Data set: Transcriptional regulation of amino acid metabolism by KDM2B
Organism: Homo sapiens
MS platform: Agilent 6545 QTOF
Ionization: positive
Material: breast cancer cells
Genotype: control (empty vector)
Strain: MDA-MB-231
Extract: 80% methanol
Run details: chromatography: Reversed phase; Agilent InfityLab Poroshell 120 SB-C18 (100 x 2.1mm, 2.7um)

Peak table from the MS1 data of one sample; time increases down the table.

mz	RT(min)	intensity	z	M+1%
250.179	14.57	1.5e5	-	-
191.179	14.58	1.6e5	-	-
318.227	14.58	1.6e5	-	-
271.226	14.60	5.0e5	-	-
478.264	14.60	4.4e5	1	26
274.237	14.60	3.5e5	-	-
302.268	14.60	2.0e5	-	-
183.174	14.60	1.7e5	-	-
153.127	14.60	1.6e5	-	-
310.200	14.61	1.4e6	1	16
375.300	14.61	3.4e5	-	-
338.232	14.61	1.9e5	-	-
259.190	14.62	3.7e5	-	-
282.205	14.62	3.5e5	-	-
245.174	14.62	3.1e5	-	-
443.112	14.62	3.0e5	1	29
265.179	14.62	2.7e5	-	-
286.237	14.63	2.2e5	-	-
167.106	14.63	1.5e5	-	-
288.195	14.64	2.3e5	-	-
154.050	14.64	2.0e5	-	-
261.179	14.65	2.9e5	-	-
210.185	14.65	2.5e5	-	-
185.164	14.65	1.7e5	-	-
220.206	14.67	4.9e5	-	-
239.211	14.67	3.0e5	-	-
296.219	14.67	2.5e5	-	-
227.211	14.67	2.0e5	-	-
347.326	14.67	1.6e5	-	-
441.132	14.67	1.6e5	-	-
256.226	14.68	3.0e5	-	-
221.153	14.68	1.9e5	-	-
309.205	14.69	4.9e5	-	-
336.105	14.69	3.0e5	1	26
279.231	14.69	1.8e5	-	-
326.232	14.69	1.6e5	-	-
233.190	14.70	1.1e6	1	19
442.279	14.70	6.6e5	1	27
355.148	14.71	4.9e5	1	19
399.121	14.71	3.0e5	1	31
